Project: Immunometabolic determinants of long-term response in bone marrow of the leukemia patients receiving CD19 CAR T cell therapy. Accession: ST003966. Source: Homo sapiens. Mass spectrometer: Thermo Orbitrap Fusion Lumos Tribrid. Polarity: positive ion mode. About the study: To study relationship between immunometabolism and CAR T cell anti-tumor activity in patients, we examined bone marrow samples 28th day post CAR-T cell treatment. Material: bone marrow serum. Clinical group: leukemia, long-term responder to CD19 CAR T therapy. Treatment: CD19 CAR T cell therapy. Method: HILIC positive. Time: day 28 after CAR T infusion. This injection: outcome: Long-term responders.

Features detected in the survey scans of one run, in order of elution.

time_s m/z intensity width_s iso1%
61 646.4722 6.1e6 2 -
61 91.0542 4.7e6 3 -
61 704.5147 4.7e6 4 -
61 557.4563 4.0e6 2 -
61 95.0855 4.0e6 5 -
61 592.4937 2.8e6 2 -
61 179.1431 2.0e6 3 -
62 240.1807 5.7e7 2 -
62 279.2319 4.0e7 3 -
62 281.2475 3.3e7 2 19
62 485.3558 3.0e7 2 40
62 514.3768 2.8e7 3 60
62 299.2583 2.8e7 2 19
62 536.3898 2.8e7 2 60
62 565.4105 2.4e7 2 -
62 587.4240 2.1e7 2 -
62 702.3395 2.1e7 2 -
62 263.2370 1.5e7 2 19
62 577.4823 1.3e7 3 -
62 384.2956 1.2e7 2 -
62 223.1542 7.6e6 3 -
62 253.2526 7.1e6 2 -
62 645.4658 7.0e6 2 52
62 228.1960 5.0e6 2 -
62 391.3571 4.0e6 2 -
62 81.0698 2.1e6 3 -
62 558.4027 3.0e7 2 -
62 529.3820 2.8e7 2 -
62 456.3349 1.7e7 2 -
62 428.3216 1.2e7 2 -
62 297.2427 1.0e7 2 -
62 277.2163 8.7e6 3 -
62 178.2908 6.9e6 3 -
62 519.4041 5.9e6 2 -
62 612.5192 4.9e6 2 -
62 521.4201 4.6e6 3 38
62 251.2006 4.3e6 3 -
62 207.1743 3.7e6 3 -
62 223.1694 3.2e6 3 -
63 472.3476 6.4e6 2 -
63 516.3741 5.0e6 2 -
63 414.3067 4.4e6 2 -
64 758.5693 1.7e8 2 45
64 782.5693 4.1e7 2 54
64 784.5840 3.7e7 2 46
64 786.5995 3.2e7 2 43
64 756.5536 8.9e6 2 46
64 732.5539 8.2e6 2 46
64 184.0735 6.5e6 2 -
64 84.2853 4.7e6 2 -
64 444.3170 4.7e6 2 -
64 400.2903 4.5e6 2 -
64 488.3433 3.0e6 2 -
64 768.5898 2.9e6 2 -
64 430.3013 2.5e6 2 -
64 794.6059 2.4e6 2 -
64 386.2751 2.0e6 2 -
64 236.1779 5.8e6 3 -
65 235.1809 1.6e9 2 16
65 86.0963 2.2e7 2 4
66 74.0600 8.6e6 4 4
67 75.0440 7.8e6 4 4
68 178.2880 2.7e6 3 -
69 310.2167 7.0e7 3 23
69 265.1588 8.1e6 3 25
69 75.0440 6.9e6 3 -
69 701.5588 3.1e6 7 -
69 74.0600 9.2e6 7 -
69 278.1903 7.8e6 3 23
69 703.5741 6.6e6 7 42
69 426.3579 6.3e6 4 21
70 400.3422 4.2e6 4 30
70 424.3423 3.6e6 4 29
70 263.1503 1.2e7 4 -
71 83.0603 2.3e6 4 -
72 524.3708 1.7e7 3 26
72 522.3551 3.9e6 3 25
72 496.3396 4.3e6 3 27
72 122.0964 3.7e6 3 -
72 101.0790 2.4e6 3 -
74 83.0603 2.9e6 3 -
75 100.0757 5.1e7 3 -
78 299.1392 2.8e7 3 18
78 585.2699 1.4e7 2 36
78 584.2626 4.8e6 4 -
78 283.1078 3.1e6 3 16
78 83.0603 2.5e6 5 -
78 137.0709 2.5e6 8 -
79 124.0869 2.0e6 16 -
80 101.0790 3.5e6 11 -
80 317.2687 2.0e6 6 21
81 281.2475 1.1e7 5 20
81 595.4928 3.3e6 5 44
81 575.4668 2.9e6 5 42
81 559.4721 2.6e6 5 33
81 253.2526 2.6e6 5 23
81 435.3469 2.4e6 4 32
81 612.5194 2.2e6 4 41
81 299.2582 8.7e6 5 22
81 469.3885 5.8e6 3 34
